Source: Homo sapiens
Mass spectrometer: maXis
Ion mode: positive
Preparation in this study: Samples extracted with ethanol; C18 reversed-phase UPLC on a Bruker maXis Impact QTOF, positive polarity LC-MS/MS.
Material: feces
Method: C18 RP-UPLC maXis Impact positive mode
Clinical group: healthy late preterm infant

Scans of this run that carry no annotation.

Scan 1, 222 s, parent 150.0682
{"mz_array": [105.038, 95.053, 77.042, 106.042], "intensity_array": [999, 278, 225, 78]}

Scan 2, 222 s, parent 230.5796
{"mz_array": [105.038, 215.030, 149.065, 197.019, 179.008, 160.997, 95.053, 150.068, 106.041, 216.033, 163.034, 77.042, 198.023, 181.044], "intensity_array": [999, 664, 529, 488, 268, 109, 103, 96, 89, 68, 58, 56, 39, 32]}

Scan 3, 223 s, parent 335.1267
{"mz_array": [230.078, 105.037, 215.030, 285.074, 197.019, 267.063, 179.008, 163.033, 149.065, 181.044, 207.061, 225.072, 145.022, 160.996], "intensity_array": [999, 864, 554, 500, 347, 311, 206, 194, 187, 151, 143, 100, 82, 79]}

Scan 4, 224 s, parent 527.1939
{"mz_array": [181.056, 185.087, 182.059, 153.060, 325.103, 199.067, 155.075, 154.066, 140.051, 343.114, 186.090], "intensity_array": [999, 228, 108, 92, 62, 47, 39, 31, 25, 24, 21]}

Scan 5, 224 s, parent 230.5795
{"mz_array": [105.038, 215.030, 149.065, 197.019, 179.008, 160.997, 106.041, 95.053, 150.068, 77.042, 216.033, 163.033, 198.022, 181.044], "intensity_array": [999, 747, 524, 514, 284, 141, 111, 105, 81, 62, 54, 53, 41, 32]}

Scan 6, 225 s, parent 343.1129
{"mz_array": [105.037, 163.080, 181.055, 283.035, 149.065, 215.029, 239.007, 106.040, 265.026, 95.054, 150.989, 284.037, 212.993, 230.078], "intensity_array": [999, 714, 547, 270, 170, 95, 79, 67, 65, 64, 61, 60, 60, 53]}

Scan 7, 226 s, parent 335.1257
{"mz_array": [230.077, 105.037, 215.029, 285.073, 149.065, 197.018, 267.063, 179.007, 150.069, 163.032, 181.044, 207.060, 225.071, 286.075], "intensity_array": [999, 982, 770, 553, 474, 474, 310, 231, 190, 171, 165, 131, 84, 73]}

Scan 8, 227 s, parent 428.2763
{"mz_array": [89.064, 133.089, 233.087, 73.031, 124.084, 105.037, 87.048, 102.071, 177.118, 223.139, 80.059, 149.065, 151.043, 247.090], "intensity_array": [999, 769, 536, 324, 278, 251, 245, 240, 159, 151, 106, 99, 98, 90]}

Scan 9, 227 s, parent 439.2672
{"mz_array": [233.085, 89.063, 133.090, 231.106, 437.262, 177.117, 283.037, 234.088, 102.071, 124.084, 105.035, 221.145, 80.058, 144.079], "intensity_array": [999, 218, 202, 118, 83, 70, 49, 46, 44, 37, 31, 30, 26, 25]}

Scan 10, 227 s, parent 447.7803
{"mz_array": [133.091, 89.063, 233.084, 177.117, 277.103, 149.062, 235.092, 144.080, 425.240, 234.089, 445.253, 221.145, 102.070, 218.104], "intensity_array": [999, 849, 642, 455, 320, 271, 253, 245, 232, 209, 197, 177, 149, 136]}

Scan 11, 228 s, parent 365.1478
{"mz_array": [365.145, 349.208, 251.133, 105.036, 363.191, 149.064, 267.061, 181.056, 215.030, 347.190, 309.178, 301.109, 285.074, 305.145], "intensity_array": [999, 973, 777, 416, 402, 288, 215, 212, 211, 211, 197, 190, 169, 149]}

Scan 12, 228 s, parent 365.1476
{"mz_array": [251.133, 365.146, 349.209, 105.038, 249.156, 123.083, 215.029, 149.064, 309.180, 363.189, 163.079, 285.077, 291.166, 230.076], "intensity_array": [999, 623, 564, 260, 160, 156, 155, 149, 147, 136, 133, 119, 97, 96]}

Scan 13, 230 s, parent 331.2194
{"mz_array": [149.064, 105.036, 331.218, 150.068, 329.204, 109.105, 215.030, 197.019], "intensity_array": [999, 284, 228, 116, 58, 24, 21, 20]}

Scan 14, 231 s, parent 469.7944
{"mz_array": [133.090, 467.273, 89.063, 261.113, 177.117, 233.084, 131.089, 166.096, 215.027, 218.107, 105.035, 149.066, 468.274, 102.072], "intensity_array": [999, 936, 637, 530, 406, 306, 250, 205, 203, 184, 165, 165, 156, 149]}

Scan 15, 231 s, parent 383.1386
{"mz_array": [160.047, 217.072, 178.090, 114.040, 333.102, 259.081, 381.235, 173.074, 201.070, 236.043, 116.075, 215.030, 213.073, 118.068], "intensity_array": [999, 276, 245, 219, 210, 199, 192, 154, 107, 105, 87, 77, 77, 70]}

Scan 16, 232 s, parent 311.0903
{"mz_array": [156.082, 156.016, 108.048, 92.053, 311.091, 245.111, 154.066, 155.074, 218.030, 173.063, 157.084, 230.087, 127.054, 141.058], "intensity_array": [999, 408, 369, 209, 179, 121, 109, 80, 77, 72, 64, 41, 39, 34]}

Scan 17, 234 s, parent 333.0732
{"mz_array": [149.064, 105.037, 150.068, 333.073, 215.029, 181.056, 106.040, 197.020], "intensity_array": [999, 258, 101, 55, 50, 50, 27, 26]}

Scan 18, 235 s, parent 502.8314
{"mz_array": [133.090, 89.062, 177.117, 501.273, 233.087, 221.146, 144.083, 285.071, 87.048, 295.060, 80.060, 134.094, 124.086, 166.095], "intensity_array": [999, 596, 408, 168, 155, 144, 136, 120, 107, 107, 105, 103, 98, 97]}

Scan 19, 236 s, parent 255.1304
{"mz_array": [149.064, 105.037, 121.032, 150.067, 95.053, 169.090, 106.041, 77.043, 151.082, 105.075, 93.075, 107.090, 119.090, 155.111], "intensity_array": [999, 744, 109, 79, 51, 49, 45, 31, 26, 26, 26, 22, 21, 21]}

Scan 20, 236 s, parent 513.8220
{"mz_array": [133.089, 89.063, 193.164, 211.176, 135.121, 177.117, 144.081, 109.105, 305.146, 166.095, 233.083, 151.154, 127.043, 137.101], "intensity_array": [999, 861, 779, 709, 531, 493, 398, 386, 384, 253, 246, 222, 182, 171]}

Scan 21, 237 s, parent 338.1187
{"mz_array": [215.028, 338.117, 197.019, 336.200, 105.036, 179.005, 335.192, 267.063, 149.067, 125.099, 109.071, 189.075, 95.052, 111.082], "intensity_array": [999, 721, 661, 582, 457, 347, 295, 247, 197, 185, 183, 172, 168, 168]}

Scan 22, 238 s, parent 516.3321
{"mz_array": [305.146, 89.063, 133.091, 102.071, 124.085, 233.086, 73.032, 80.057, 177.119, 307.160, 306.152, 211.176, 109.104, 146.098], "intensity_array": [999, 576, 445, 242, 205, 191, 170, 159, 156, 149, 123, 116, 83, 76]}

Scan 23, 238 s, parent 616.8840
{"mz_array": [133.090, 89.064, 540.021, 305.146, 177.118, 478.006, 481.277, 525.304, 337.115, 569.333, 437.246, 558.034, 277.108, 613.358], "intensity_array": [999, 810, 553, 428, 416, 264, 243, 225, 203, 176, 171, 155, 154, 153]}

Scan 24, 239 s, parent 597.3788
{"mz_array": [133.091, 89.063, 281.181, 337.114, 177.117, 283.159, 595.366, 145.090, 317.100, 273.086, 123.047, 181.055, 299.090, 594.339], "intensity_array": [999, 631, 337, 307, 292, 234, 230, 187, 159, 155, 148, 123, 117, 116]}

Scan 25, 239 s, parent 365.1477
{"mz_array": [365.149, 363.226, 363.188, 215.030, 105.037, 349.209, 299.092, 347.196, 267.064, 125.063, 285.075, 149.066, 109.070, 123.048], "intensity_array": [999, 380, 313, 282, 245, 238, 193, 169, 147, 136, 135, 134, 125, 111]}

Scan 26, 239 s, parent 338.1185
{"mz_array": [338.120, 275.068, 149.067, 215.028, 241.088, 105.038, 143.090, 145.106, 336.195, 163.082, 277.106, 91.057, 259.094, 285.081], "intensity_array": [999, 398, 366, 324, 298, 249, 246, 246, 238, 235, 233, 230, 230, 220]}

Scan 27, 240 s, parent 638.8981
{"mz_array": [133.090, 89.063, 177.118, 151.044, 481.276, 525.304, 569.334, 435.184, 437.253, 625.360, 451.176, 613.360, 537.309, 581.333], "intensity_array": [999, 679, 382, 273, 201, 200, 169, 156, 145, 134, 133, 126, 114, 114]}

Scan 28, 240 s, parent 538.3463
{"mz_array": [133.090, 89.063, 261.109, 124.084, 325.139, 177.117, 337.113, 102.071, 243.096, 535.309, 536.314, 80.057, 73.031, 90.066], "intensity_array": [999, 715, 337, 258, 255, 254, 240, 206, 199, 146, 135, 134, 131, 119]}

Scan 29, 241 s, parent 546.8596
{"mz_array": [337.115, 338.119, 233.086, 133.090, 89.063, 177.118, 545.307, 339.123, 102.071, 144.082, 221.144], "intensity_array": [999, 187, 142, 118, 104, 77, 37, 32, 29, 21, 20]}

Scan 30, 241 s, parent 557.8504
{"mz_array": [133.090, 89.063, 177.117, 277.106, 144.081, 259.091, 102.071, 166.096, 349.213, 337.111, 149.064, 221.144, 233.087, 555.210], "intensity_array": [999, 618, 504, 420, 379, 265, 262, 246, 201, 176, 167, 163, 162, 138]}

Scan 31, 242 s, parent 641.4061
{"mz_array": [133.090, 89.063, 177.118, 151.044, 638.368, 145.091, 101.063, 134.093, 337.115, 221.145, 638.869, 87.046, 175.103, 325.172], "intensity_array": [999, 578, 385, 190, 121, 120, 95, 72, 70, 67, 63, 62, 60, 54]}

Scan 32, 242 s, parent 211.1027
{"mz_array": [105.037, 149.064, 95.053, 106.041, 77.042, 150.069], "intensity_array": [999, 532, 116, 66, 56, 49]}

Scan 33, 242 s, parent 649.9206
{"mz_array": [337.115, 338.119, 133.090, 89.062, 177.117, 335.193], "intensity_array": [999, 186, 115, 70, 40, 35]}

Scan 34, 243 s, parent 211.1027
{"mz_array": [105.037, 149.064, 95.053, 106.041, 77.042, 150.067], "intensity_array": [999, 493, 123, 59, 46, 35]}

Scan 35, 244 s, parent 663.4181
{"mz_array": [133.090, 89.063, 177.118, 145.091, 337.116, 134.094, 349.204, 660.379, 87.047, 660.884, 349.177, 351.225, 181.054, 661.384], "intensity_array": [999, 600, 360, 134, 122, 99, 97, 93, 87, 84, 75, 69, 61, 60]}

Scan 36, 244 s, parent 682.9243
{"mz_array": [133.090, 89.063, 365.148, 177.117, 337.117, 366.150, 569.336, 525.307, 613.360, 481.274, 221.144, 338.120, 144.082, 393.221], "intensity_array": [999, 763, 596, 522, 403, 286, 239, 204, 192, 176, 153, 148, 138, 117]}

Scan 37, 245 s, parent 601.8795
{"mz_array": [133.090, 89.063, 177.118, 407.073, 102.072, 365.147, 337.118, 144.083, 221.147, 166.094, 73.032, 124.085, 155.106, 146.101], "intensity_array": [999, 806, 396, 162, 159, 155, 150, 147, 132, 127, 123, 110, 99, 84]}

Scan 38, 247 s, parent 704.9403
{"mz_array": [133.091, 89.063, 177.118, 365.150, 87.048, 391.221, 391.193, 175.101, 221.148, 145.090, 131.074, 389.208, 349.201, 337.115], "intensity_array": [999, 604, 403, 296, 150, 131, 111, 108, 105, 87, 87, 84, 79, 76]}

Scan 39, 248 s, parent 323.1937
{"mz_array": [323.193, 249.153, 321.179, 305.187, 321.143, 165.095, 123.046, 105.035, 189.094, 119.088, 121.106, 125.100, 151.079, 181.091], "intensity_array": [999, 124, 63, 54, 44, 43, 43, 41, 38, 33, 33, 28, 28, 26]}

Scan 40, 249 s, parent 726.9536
{"mz_array": [133.091, 89.063, 177.118, 145.090, 134.093, 87.047, 175.101, 101.063, 525.300, 367.222, 337.118, 124.084, 178.122, 146.095], "intensity_array": [999, 795, 430, 244, 117, 109, 103, 102, 92, 88, 87, 79, 73, 70]}

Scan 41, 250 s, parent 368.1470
{"mz_array": [160.048, 217.071, 220.050, 114.041, 203.088, 91.058, 221.052, 172.048, 200.044, 189.075, 335.117, 218.076, 143.068, 161.052], "intensity_array": [999, 752, 652, 342, 271, 265, 125, 91, 91, 86, 83, 76, 67, 66]}

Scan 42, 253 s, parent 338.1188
{"mz_array": [160.048, 176.076, 114.041, 177.078, 161.050, 162.043, 115.043, 116.037, 91.058, 338.120, 189.074, 336.197, 190.075, 178.081], "intensity_array": [999, 592, 568, 526, 308, 301, 166, 161, 134, 120, 110, 82, 76, 62]}

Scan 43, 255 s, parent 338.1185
{"mz_array": [160.047, 176.076, 114.040, 336.197, 162.045, 161.052, 335.195, 338.116, 177.080, 115.045, 91.058, 105.036, 98.028, 285.072], "intensity_array": [999, 819, 713, 559, 428, 419, 399, 352, 344, 312, 194, 174, 164, 133]}

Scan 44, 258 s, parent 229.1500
{"mz_array": [105.037, 149.064, 157.109, 81.072, 91.058, 197.020, 215.029, 106.040, 95.089, 147.120, 151.112, 133.106, 95.053, 123.121], "intensity_array": [999, 702, 140, 139, 128, 124, 114, 104, 98, 98, 83, 82, 81, 79]}

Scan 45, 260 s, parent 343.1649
{"mz_array": [105.037, 163.081, 137.100, 95.051, 127.114, 149.101, 164.083, 106.040, 107.087, 147.085, 123.083, 293.221, 215.031, 153.095], "intensity_array": [999, 953, 122, 120, 106, 102, 100, 95, 83, 80, 75, 71, 64, 60]}

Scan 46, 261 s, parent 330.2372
{"mz_array": [149.064, 105.037, 209.124, 125.063, 150.067, 181.128, 127.114, 191.112, 210.128, 121.106, 95.050, 163.116, 149.100, 277.190], "intensity_array": [999, 280, 189, 70, 63, 49, 37, 36, 31, 27, 26, 25, 24, 23]}

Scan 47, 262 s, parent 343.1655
{"mz_array": [105.037, 163.080, 149.100, 125.100, 164.081, 131.090, 123.085, 127.116, 106.042, 99.046, 165.133, 189.131, 107.088, 293.222], "intensity_array": [999, 872, 140, 120, 107, 106, 82, 64, 62, 56, 53, 48, 46, 45]}

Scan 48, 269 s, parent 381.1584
{"mz_array": [217.069, 160.047, 220.048, 203.087, 114.040, 91.057, 335.114, 189.075, 172.046, 176.075, 116.074, 317.104, 221.052, 143.068], "intensity_array": [999, 901, 806, 261, 243, 207, 198, 125, 120, 118, 113, 97, 86, 85]}

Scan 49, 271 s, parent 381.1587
{"mz_array": [160.047, 217.070, 220.049, 91.057, 114.041, 203.086, 105.036, 172.046, 176.076, 215.030, 335.117, 189.076, 116.074, 200.044], "intensity_array": [999, 915, 887, 315, 287, 227, 166, 155, 152, 123, 121, 118, 109, 106]}

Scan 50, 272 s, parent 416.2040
{"mz_array": [296.107, 105.037, 149.064, 215.029, 313.105, 295.093, 197.018, 179.006, 399.123, 285.070, 297.113, 258.107, 163.079, 147.047], "intensity_array": [999, 606, 593, 440, 311, 228, 186, 162, 140, 119, 116, 94, 85, 74]}

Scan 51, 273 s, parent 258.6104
{"mz_array": [105.037, 215.029, 163.080, 197.018, 179.006, 106.040, 160.996, 95.052, 164.083, 233.039, 216.032, 211.033, 77.042, 198.022], "intensity_array": [999, 503, 369, 336, 192, 88, 80, 52, 52, 38, 35, 32, 30, 28]}

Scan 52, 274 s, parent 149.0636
{"mz_array": [105.038, 95.052, 149.064, 77.042, 106.042, 96.056], "intensity_array": [999, 347, 187, 161, 78, 31]}

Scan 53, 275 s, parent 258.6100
{"mz_array": [105.037, 215.028, 163.080, 197.017, 179.005, 106.040, 160.996, 164.083, 95.052, 233.038, 77.041, 216.030, 211.033, 209.074], "intensity_array": [999, 462, 323, 314, 173, 83, 72, 60, 43, 31, 30, 29, 25, 25]}

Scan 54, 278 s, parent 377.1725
{"mz_array": [258.108, 215.028, 295.093, 197.018, 313.105, 105.036, 179.006, 197.089, 206.093, 209.074, 191.064, 160.996, 145.074, 277.082], "intensity_array": [999, 710, 559, 476, 303, 247, 242, 228, 128, 112, 110, 104, 100, 91]}

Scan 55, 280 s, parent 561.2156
{"mz_array": [323.089, 341.099, 313.103, 295.092, 215.027, 197.017, 324.091, 261.115, 342.103, 314.106, 255.061, 179.005, 296.095, 323.193], "intensity_array": [999, 838, 481, 403, 342, 258, 183, 157, 154, 90, 87, 81, 69, 59]}

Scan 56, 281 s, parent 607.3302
{"mz_array": [387.214, 369.204, 388.218, 366.150, 351.193, 365.144, 287.124, 261.114, 607.329, 370.209, 269.112, 367.146, 389.217, 277.222], "intensity_array": [999, 376, 221, 114, 103, 96, 91, 79, 64, 62, 53, 45, 43, 42]}

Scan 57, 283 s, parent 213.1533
{"mz_array": [105.037, 149.063, 95.052, 106.039, 150.065, 81.073, 77.041, 79.057, 91.056, 93.074, 95.089, 105.072, 133.105, 83.052], "intensity_array": [999, 537, 154, 133, 88, 70, 69, 43, 41, 39, 38, 38, 36, 27]}

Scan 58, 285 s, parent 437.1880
{"mz_array": [435.282, 435.171, 437.190, 377.167, 417.273, 317.141, 175.114, 418.274, 434.274, 133.105, 131.087, 117.072, 291.197, 147.049], "intensity_array": [999, 699, 155, 138, 73, 64, 50, 46, 43, 43, 40, 37, 34, 34]}

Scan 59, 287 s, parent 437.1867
{"mz_array": [435.172, 235.138, 377.165, 175.116, 437.184, 435.283, 317.142, 378.167, 236.141, 133.104, 435.246, 347.118], "intensity_array": [999, 190, 155, 118, 89, 64, 56, 37, 28, 26, 22, 21]}

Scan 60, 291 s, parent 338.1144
{"mz_array": [338.116, 105.035, 215.026, 336.224, 336.188, 107.086, 149.064, 197.017], "intensity_array": [999, 546, 494, 277, 252, 242, 217, 212]}

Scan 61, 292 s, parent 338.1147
{"mz_array": [215.024, 338.112, 245.074, 105.036, 263.089, 149.099, 336.196, 319.110, 336.238, 197.015, 119.089, 98.977, 179.004, 253.021], "intensity_array": [999, 972, 844, 777, 508, 437, 350, 320, 320, 316, 313, 276, 266, 259]}

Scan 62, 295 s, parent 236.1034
{"mz_array": [105.036, 163.077, 227.063, 189.047, 95.051, 171.033, 207.059, 106.039, 77.041, 79.057, 209.052, 197.017], "intensity_array": [999, 326, 179, 93, 74, 66, 65, 61, 43, 38, 35, 32]}

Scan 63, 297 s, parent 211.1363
{"mz_array": [105.036, 149.062, 95.050, 106.039, 77.041, 150.066, 107.052], "intensity_array": [999, 531, 118, 98, 89, 40, 22]}

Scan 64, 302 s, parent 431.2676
{"mz_array": [431.267, 261.135, 215.028, 227.131, 171.103, 105.034, 245.139, 149.061, 295.096, 137.097, 429.289, 125.095, 163.079, 267.058], "intensity_array": [999, 192, 50, 42, 36, 34, 33, 31, 31, 31, 30, 29, 27, 27]}

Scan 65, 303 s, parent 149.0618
{"mz_array": [105.037, 95.051, 77.041, 149.061, 106.040, 96.054, 122.021], "intensity_array": [999, 360, 258, 148, 94, 34, 25]}

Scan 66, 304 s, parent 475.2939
{"mz_array": [475.295, 305.158, 262.118, 261.114, 473.259, 163.113, 213.117, 231.129, 233.082, 227.132, 105.070, 189.111, 359.189, 163.075], "intensity_array": [999, 176, 105, 104, 80, 57, 46, 40, 40, 40, 39, 33, 30, 27]}

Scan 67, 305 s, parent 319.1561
{"mz_array": [319.157, 197.117, 149.060, 105.035, 215.027, 105.073, 106.036, 261.083, 125.097, 150.064, 197.017], "intensity_array": [999, 280, 96, 86, 80, 47, 44, 37, 32, 32, 32]}

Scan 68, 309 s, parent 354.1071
{"mz_array": [354.106, 215.025, 135.044, 149.062, 105.035, 197.012, 147.081, 352.224, 167.109, 179.000, 351.223, 248.139, 119.087, 217.080], "intensity_array": [999, 613, 459, 435, 431, 330, 310, 238, 205, 189, 185, 178, 176, 176]}

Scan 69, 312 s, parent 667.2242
{"mz_array": [353.104, 337.108, 354.103, 338.111, 351.216, 665.381, 355.109, 549.244, 609.255, 353.232, 227.134, 353.200, 371.222, 622.024], "intensity_array": [999, 616, 145, 116, 93, 58, 54, 51, 49, 44, 43, 43, 36, 34]}

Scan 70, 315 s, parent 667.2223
{"mz_array": [337.108, 353.103, 338.111, 609.259, 354.107, 335.186, 335.223, 549.237, 227.147, 610.264, 169.102, 287.169, 489.212, 339.113], "intensity_array": [999, 851, 243, 176, 167, 101, 88, 70, 63, 60, 26, 26, 25, 23]}

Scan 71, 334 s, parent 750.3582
{"mz_array": [695.291, 253.159, 313.179, 635.271, 575.245, 195.116, 373.201, 409.159, 211.148, 314.186, 169.101, 235.147, 515.226, 254.165], "intensity_array": [999, 795, 616, 327, 298, 283, 251, 226, 165, 133, 112, 111, 110, 102]}

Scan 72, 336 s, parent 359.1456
{"mz_array": [147.044, 105.034, 163.075, 359.147, 149.060, 148.047, 164.077, 237.111, 106.040, 243.104, 209.057, 151.080, 285.056, 133.101], "intensity_array": [999, 799, 657, 546, 229, 147, 100, 97, 94, 77, 60, 58, 57, 54]}

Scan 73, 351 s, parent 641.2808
{"mz_array": [641.281, 453.177, 227.125, 471.188, 263.079, 454.180, 415.162, 472.192, 245.069, 639.341, 228.128, 337.105, 301.092, 171.098], "intensity_array": [999, 733, 602, 480, 236, 186, 137, 135, 128, 74, 72, 67, 56, 53]}

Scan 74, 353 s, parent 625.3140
{"mz_array": [622.024, 623.027, 540.001, 625.315, 477.985, 558.013, 475.988, 541.003], "intensity_array": [999, 249, 118, 48, 46, 42, 22, 20]}

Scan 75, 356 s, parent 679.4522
{"mz_array": [679.455, 365.133, 337.101, 366.136, 367.205, 363.118, 335.215, 338.107, 677.440, 365.229, 677.363, 677.308, 365.188, 369.189], "intensity_array": [999, 368, 189, 89, 53, 46, 40, 37, 29, 23, 17, 16, 14, 14]}

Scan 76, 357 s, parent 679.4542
{"mz_array": [679.455, 365.133, 337.102, 366.137, 367.206, 335.217, 363.117, 338.103, 677.439, 368.214, 677.385, 365.228, 677.298, 184.075], "intensity_array": [999, 345, 174, 91, 69, 38, 38, 31, 30, 21, 20, 18, 13, 12]}

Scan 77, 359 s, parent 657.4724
{"mz_array": [338.105, 339.107, 337.101, 340.110, 619.220, 227.126, 469.240, 469.042, 189.111, 397.219, 341.114, 125.096, 620.224, 415.232], "intensity_array": [999, 907, 620, 470, 294, 271, 144, 130, 113, 97, 87, 84, 82, 80]}

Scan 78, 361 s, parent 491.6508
{"mz_array": [334.093, 149.058, 105.033, 475.102, 335.096, 371.076, 215.020, 389.087, 285.062, 476.105, 197.010, 150.061, 267.051, 179.000], "intensity_array": [999, 601, 382, 265, 125, 112, 98, 93, 81, 79, 66, 63, 59, 36]}

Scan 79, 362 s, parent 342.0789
{"mz_array": [105.033, 149.058, 283.024, 238.997, 212.983, 150.983, 163.073, 195.009, 106.036, 230.991, 168.992, 77.038, 150.061, 95.048], "intensity_array": [999, 648, 240, 225, 203, 146, 102, 99, 89, 75, 71, 62, 58, 50]}

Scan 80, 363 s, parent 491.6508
{"mz_array": [334.093, 149.058, 105.032, 475.102, 335.096, 371.076, 215.020, 285.061, 389.086, 476.106, 150.061, 197.010, 267.051, 178.999], "intensity_array": [999, 593, 380, 274, 129, 120, 108, 91, 90, 81, 63, 61, 61, 37]}

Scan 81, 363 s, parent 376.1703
{"mz_array": [149.058, 105.032, 150.061], "intensity_array": [999, 204, 103]}

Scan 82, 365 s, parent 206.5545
{"mz_array": [105.033, 197.009, 178.999, 160.991, 95.049, 77.039, 150.983, 116.998, 165.990, 168.992, 184.005, 198.013], "intensity_array": [999, 885, 376, 363, 204, 171, 82, 73, 70, 67, 58, 54]}

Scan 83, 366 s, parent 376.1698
{"mz_array": [149.057, 105.032, 150.061, 106.036], "intensity_array": [999, 226, 101, 21]}

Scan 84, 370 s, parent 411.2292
{"mz_array": [411.228, 105.030, 159.115, 149.059, 263.070, 178.999, 257.040, 145.100, 215.020], "intensity_array": [999, 72, 61, 60, 59, 52, 52, 44, 43]}

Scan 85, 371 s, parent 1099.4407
{"mz_array": [1099.441, 1039.420, 1040.423, 979.403, 1041.426, 980.409, 538.281, 919.378, 537.276, 477.259, 597.302, 859.358, 357.212, 598.297], "intensity_array": [999, 149, 72, 40, 25, 18, 15, 14, 13, 12, 12, 11, 9, 9]}

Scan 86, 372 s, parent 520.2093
{"mz_array": [149.057, 150.061, 105.032, 193.083, 184.070, 99.043, 337.121], "intensity_array": [999, 106, 93, 73, 58, 36, 33]}

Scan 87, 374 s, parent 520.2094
{"mz_array": [149.057, 184.069, 150.060, 105.032, 193.083, 337.124, 333.201, 517.299, 403.132, 99.042, 373.220, 163.073], "intensity_array": [999, 213, 119, 108, 87, 42, 27, 23, 23, 21, 21, 20]}

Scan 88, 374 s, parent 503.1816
{"mz_array": [149.057, 105.032, 150.060, 282.078, 501.333, 193.083, 373.218, 163.072, 337.123, 501.273, 99.041], "intensity_array": [999, 163, 115, 64, 49, 48, 40, 35, 33, 32, 23]}

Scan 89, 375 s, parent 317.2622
{"mz_array": [149.057, 105.032, 150.060, 106.035, 95.084, 81.069], "intensity_array": [999, 386, 117, 31, 30, 25]}

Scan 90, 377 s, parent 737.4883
{"mz_array": [737.487, 734.310, 674.286, 735.393, 735.307, 735.446, 337.100, 421.241, 157.095, 365.125, 423.221, 421.162, 423.193, 395.103], "intensity_array": [999, 50, 30, 23, 20, 18, 14, 12, 11, 10, 9, 9, 9, 8]}

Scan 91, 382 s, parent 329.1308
{"mz_array": [149.056, 163.072, 119.047, 105.031, 164.075, 150.058, 120.049, 91.053], "intensity_array": [999, 675, 539, 296, 76, 66, 46, 29]}
